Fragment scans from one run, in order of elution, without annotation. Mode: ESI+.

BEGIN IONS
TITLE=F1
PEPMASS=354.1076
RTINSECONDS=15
98.034 6
119.012 7
126.013 6
127.036 9
147.055 9
153.041 7
155.016 9
165.041 9
169.033 11
170.031 6
173.028 18
174.045 11
183.048 18
185.031 14
186.032 8
188.051 8
191.029 6
197.029 18
203.038 16
205.031 9
205.054 7
209.033 7
215.043 9
221.054 9
227.044 9
239.039 8
245.049 100
246.051 15
247.049 14
263.061 21
264.062 6
266.059 6
305.070 6
306.079 7
317.075 7
348.095 9
END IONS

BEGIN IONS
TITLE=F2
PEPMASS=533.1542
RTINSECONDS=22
182.034 18
191.039 28
200.045 18
261.028 5
263.059 25
272.065 44
279.039 11
281.069 19
293.068 4
321.048 12
323.079 5
344.084 17
353.091 48
362.097 100
363.098 6
END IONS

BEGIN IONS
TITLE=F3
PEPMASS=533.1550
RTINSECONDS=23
182.033 15
191.039 36
200.045 19
227.048 5
251.058 5
261.030 6
263.059 33
272.066 39
279.040 10
281.070 26
321.049 12
332.091 5
344.086 15
353.091 40
354.091 5
362.097 100
363.096 9
381.071 4
END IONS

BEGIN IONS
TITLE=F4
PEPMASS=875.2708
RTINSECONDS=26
362.096 100
363.100 9
533.154 11
533.656 6
END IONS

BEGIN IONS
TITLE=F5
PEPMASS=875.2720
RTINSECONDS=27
353.092 5
362.096 100
363.098 7
533.154 12
END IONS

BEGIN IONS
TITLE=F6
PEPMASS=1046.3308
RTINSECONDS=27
325.113 6
360.153 4
362.096 100
363.098 8
365.104 24
533.156 40
533.655 13
534.152 8
END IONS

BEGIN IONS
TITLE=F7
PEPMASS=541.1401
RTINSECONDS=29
85.030 8
97.028 13
99.047 8
145.049 21
163.060 9
174.971 12
190.021 7
200.988 7
204.970 7
216.977 14
234.991 18
253.039 7
261.037 8
263.055 8
271.046 20
275.999 7
277.000 100
279.003 10
280.052 8
289.007 9
295.009 15
301.003 10
319.006 12
330.017 7
331.018 9
337.019 21
337.231 7
349.019 8
352.067 14
370.081 10
379.029 26
380.043 7
395.046 7
397.043 41
398.043 11
499.067 8
END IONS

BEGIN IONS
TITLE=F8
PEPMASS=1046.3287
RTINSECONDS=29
163.060 7
325.113 9
343.121 8
362.097 100
363.096 9
365.105 26
533.155 44
533.656 22
534.155 6
END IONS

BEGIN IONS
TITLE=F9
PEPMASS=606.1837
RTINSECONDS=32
180.068 4
182.032 12
186.079 4
191.038 21
200.040 5
242.090 5
251.057 6
263.061 23
264.072 8
272.068 16
281.069 25
302.076 6
321.050 8
323.092 5
336.088 5
344.103 6
345.097 8
353.089 25
362.095 100
364.114 4
365.103 5
367.101 4
435.127 47
436.139 6
483.107 7
END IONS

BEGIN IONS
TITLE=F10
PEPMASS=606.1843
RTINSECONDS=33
155.027 7
173.968 6
182.038 18
182.161 9
183.039 8
191.037 23
201.038 6
218.092 8
220.053 5
225.033 5
242.054 14
254.052 7
255.056 9
261.024 9
263.056 19
264.068 29
265.150 6
272.062 28
273.071 5
279.986 5
281.069 19
282.091 7
295.011 5
316.034 6
321.046 16
335.069 5
337.104 6
344.085 12
353.092 44
362.096 100
363.101 10
365.112 15
367.109 6
435.127 22
436.121 7
495.105 6
END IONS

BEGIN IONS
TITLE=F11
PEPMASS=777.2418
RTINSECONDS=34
167.031 6
182.027 15
225.018 7
234.989 7
255.079 6
272.063 10
274.061 12
275.986 6
277.002 18
278.007 12
281.065 12
295.009 9
321.054 10
338.031 6
347.092 7
353.091 27
354.111 6
362.097 89
363.098 21
363.135 6
379.038 11
380.061 8
381.072 7
397.046 29
415.054 15
417.067 6
426.112 6
432.045 6
433.018 79
434.025 11
435.011 20
435.123 100
436.134 15
437.132 16
619.108 10
702.732 6
END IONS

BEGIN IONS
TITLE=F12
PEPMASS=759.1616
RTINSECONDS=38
130.059 5
151.071 4
189.044 5
261.032 15
273.017 6
279.039 47
280.040 11
280.060 10
321.050 47
322.049 5
323.066 10
324.101 5
325.109 5
325.215 7
333.048 6
349.069 5
362.103 6
374.851 5
417.046 39
419.046 16
435.062 36
436.071 10
437.057 27
438.062 5
474.577 4
477.108 6
483.099 100
484.099 16
543.131 5
603.143 46
604.142 8
668.073 6
723.196 5
END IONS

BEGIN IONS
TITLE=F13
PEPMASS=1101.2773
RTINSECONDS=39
279.039 9
321.047 6
365.112 7
417.048 18
419.040 8
435.060 24
436.092 4
437.060 6
483.102 25
543.130 11
546.589 5
552.074 4
593.153 4
603.146 100
604.155 9
605.147 5
663.153 6
723.195 16
724.178 4
759.164 42
760.174 9
761.174 15
END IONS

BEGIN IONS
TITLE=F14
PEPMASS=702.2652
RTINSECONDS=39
127.039 5
145.050 11
163.060 39
272.064 9
281.070 8
325.114 13
343.122 5
353.091 14
362.096 100
363.100 6
365.107 18
END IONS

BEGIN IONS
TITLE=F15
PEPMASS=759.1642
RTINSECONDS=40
168.067 9
205.088 9
237.026 7
261.028 31
261.091 9
273.022 10
279.038 100
280.037 6
281.032 7
291.040 6
310.152 8
321.049 84
322.056 8
323.048 10
333.047 11
351.122 8
362.107 7
365.101 7
393.066 13
417.044 37
417.080 13
419.052 13
423.091 7
435.060 68
436.060 8
437.051 23
437.078 17
471.030 6
474.062 9
483.097 88
484.105 15
511.155 7
543.123 12
603.143 87
604.149 13
641.174 8
END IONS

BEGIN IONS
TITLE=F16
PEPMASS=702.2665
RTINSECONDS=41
145.050 7
163.059 31
272.068 8
281.070 5
325.113 16
343.129 4
353.094 11
362.097 100
363.098 8
365.105 18
END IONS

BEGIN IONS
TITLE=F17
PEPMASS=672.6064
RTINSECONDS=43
146.022 8
153.025 5
158.020 4
182.032 8
191.038 17
200.042 7
209.036 4
263.057 23
272.063 25
279.040 11
281.039 5
282.084 4
320.069 4
321.049 10
323.080 4
335.080 5
344.087 10
353.091 35
362.096 100
363.067 5
374.982 4
483.104 6
546.009 4
622.035 14
END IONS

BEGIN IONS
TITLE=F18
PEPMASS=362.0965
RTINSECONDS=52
85.034 26
91.038 25
97.032 34
98.978 28
105.033 23
109.030 22
127.037 32
145.049 19
153.000 23
154.089 20
161.029 25
164.033 26
166.939 18
170.032 24
173.015 29
182.032 36
184.966 22
189.007 42
191.039 100
195.001 29
195.027 24
210.001 25
210.902 21
230.933 33
242.065 30
249.026 23
251.060 26
258.916 19
261.025 62
262.028 19
272.062 22
273.020 24
276.952 22
305.086 24
347.090 42
353.093 23
END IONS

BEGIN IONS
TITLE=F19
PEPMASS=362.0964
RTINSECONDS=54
107.005 33
127.039 94
128.040 27
143.993 26
161.025 24
167.020 37
170.036 27
170.995 35
180.170 27
182.031 61
185.013 40
185.043 28
191.038 100
196.009 23
203.056 31
204.001 33
219.018 52
227.925 27
235.011 29
237.022 62
247.940 27
251.075 39
251.954 29
253.022 29
261.024 31
271.937 36
273.065 28
279.047 28
285.974 26
291.033 28
305.087 28
328.871 23
331.018 28
333.253 34
347.098 26
350.011 27
END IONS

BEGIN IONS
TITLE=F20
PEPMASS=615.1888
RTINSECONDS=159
109.030 5
244.970 7
291.035 6
301.071 17
302.067 7
323.054 9
328.965 5
329.010 5
332.988 5
337.104 100
338.106 7
350.921 6
353.082 5
369.867 5
385.982 6
400.110 6
425.033 5
436.375 5
459.154 6
467.032 8
468.759 6
514.011 5
547.930 6
562.044 5
578.905 6
END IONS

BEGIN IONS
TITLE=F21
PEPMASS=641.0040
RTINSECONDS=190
140.099 26
230.889 19
264.920 16
307.164 18
309.917 19
323.049 24
337.217 22
338.126 22
360.860 15
367.422 20
378.789 16
389.103 16
413.849 17
461.085 25
468.929 15
472.821 21
487.990 16
490.935 18
518.003 41
520.202 15
521.020 16
526.432 18
540.013 17
540.903 15
555.003 29
595.201 15
602.023 100
604.030 16
619.962 25
622.027 23
END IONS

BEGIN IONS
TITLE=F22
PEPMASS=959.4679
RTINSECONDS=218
143.084 4
143.118 4
153.083 4
161.106 5
171.111 6
183.150 18
189.124 9
211.145 19
213.171 7
259.089 4
284.158 5
286.178 100
286.252 4
287.180 20
310.210 6
354.010 4
365.104 5
378.676 4
385.244 9
609.621 6
729.355 7
789.384 5
807.370 4
807.701 5
819.023 4
821.022 6
830.390 5
858.656 4
858.900 5
859.408 6
END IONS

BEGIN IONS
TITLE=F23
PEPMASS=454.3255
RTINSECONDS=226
112.989 6
116.084 6
144.060 5
172.900 7
179.002 5
187.982 5
196.133 30
209.974 8
211.070 7
214.143 13
221.957 5
224.026 5
224.105 6
230.977 7
233.080 7
236.043 6
241.189 52
242.199 11
242.228 6
242.904 5
246.002 6
247.121 7
251.997 6
262.033 6
275.904 7
281.949 5
304.886 5
304.972 6
319.940 6
321.991 7
332.208 5
337.016 7
337.108 5
393.984 6
416.837 5
454.332 100
END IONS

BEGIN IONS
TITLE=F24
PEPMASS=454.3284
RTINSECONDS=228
107.088 6
163.090 5
189.020 5
191.967 5
196.133 30
214.141 22
215.155 6
232.854 4
241.190 71
242.195 20
251.079 5
252.018 5
292.872 5
310.857 5
317.047 5
319.201 6
319.870 5
324.915 6
329.019 4
332.935 4
337.210 4
338.870 5
342.278 6
345.088 4
348.032 5
352.924 4
382.978 4
435.013 4
454.328 100
END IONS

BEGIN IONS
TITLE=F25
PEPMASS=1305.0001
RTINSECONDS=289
159.093 14
183.146 23
198.123 31
226.120 100
226.154 15
227.125 14
228.121 16
298.174 17
309.162 30
323.164 24
325.187 14
327.166 42
355.237 23
408.249 18
436.256 39
440.249 32
448.232 17
483.287 16
509.310 16
511.283 47
565.368 18
606.360 19
624.370 81
625.375 25
666.362 25
696.412 16
697.363 35
785.450 30
862.480 33
952.537 14
999.563 18
1012.552 17
1051.591 30
1052.579 28
1143.654 31
1144.666 19
END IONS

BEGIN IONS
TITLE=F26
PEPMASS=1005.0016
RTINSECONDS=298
110.072 24
115.087 14
183.150 42
197.124 10
198.125 44
204.089 12
211.145 30
226.119 100
226.159 13
227.120 10
245.130 14
282.181 12
323.169 25
327.162 12
339.206 9
354.179 31
381.706 9
408.259 15
436.252 10
441.267 9
448.240 9
452.286 8
453.245 13
462.239 9
470.254 11
507.218 17
511.289 15
572.328 10
598.304 14
642.832 9
697.370 9
729.766 8
756.592 8
862.491 10
889.534 9
954.337 11
END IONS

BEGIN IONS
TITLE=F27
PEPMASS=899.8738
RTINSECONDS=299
101.075 13
110.070 18
129.102 21
136.073 17
168.064 16
169.133 16
183.148 56
198.125 21
211.144 35
212.140 15
217.133 27
226.118 100
226.152 30
244.163 16
257.128 14
294.177 29
309.156 14
323.172 18
325.188 15
339.203 19
340.166 17
341.192 13
354.183 28
387.198 14
388.161 14
410.246 14
436.254 23
437.229 13
440.250 21
507.222 26
575.326 13
598.296 26
624.368 14
629.330 15
704.408 13
894.495 17
END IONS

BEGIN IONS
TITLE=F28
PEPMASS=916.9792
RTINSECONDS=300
101.073 13
110.072 29
115.088 17
129.103 21
183.148 70
198.124 20
200.140 13
211.144 38
212.141 11
217.132 14
226.118 100
226.150 16
227.121 17
257.122 14
261.123 10
309.155 18
323.172 20
325.188 12
327.167 18
339.204 13
354.176 31
422.238 10
436.257 17
437.255 10
453.247 16
507.222 16
511.289 16
552.316 12
598.303 11
624.371 24
697.366 25
698.372 10
729.412 12
729.754 11
862.479 10
905.489 12
END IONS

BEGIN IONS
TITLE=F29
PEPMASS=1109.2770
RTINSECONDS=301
115.089 26
138.055 18
169.131 13
183.149 23
197.129 15
198.119 17
204.086 39
209.088 14
211.144 48
226.118 100
227.125 27
230.120 13
261.130 15
268.166 19
280.167 12
309.157 12
323.173 30
324.226 14
354.174 22
356.193 17
366.148 13
367.141 13
425.254 12
436.259 19
437.260 16
452.293 16
470.245 29
490.284 14
507.225 20
511.289 12
598.310 12
622.381 12
624.368 30
663.400 12
863.484 14
887.465 15
END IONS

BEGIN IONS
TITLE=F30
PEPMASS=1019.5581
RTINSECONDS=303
110.071 11
169.134 18
183.150 43
197.127 20
198.123 13
204.089 14
205.120 12
211.143 37
226.119 100
226.155 15
227.120 11
268.131 10
268.164 22
295.176 12
298.176 12
323.170 18
324.176 11
339.201 12
354.177 13
356.191 11
365.211 14
436.255 26
437.259 14
453.241 12
470.252 13
487.278 10
507.224 20
511.284 16
566.332 9
578.300 14
598.300 12
624.370 15
632.372 10
640.363 13
698.370 10
946.556 9
END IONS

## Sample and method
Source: Homo sapiens
Mass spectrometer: maXis
Run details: material: breast milk; extract: methanol-water (4:1); method: positive ESI, C18 RP-UPLC, maXis Impact, 5 uL injection; clinical group: healthy
Keywords: breast milk, GNPS, SEED CMI
MassIVE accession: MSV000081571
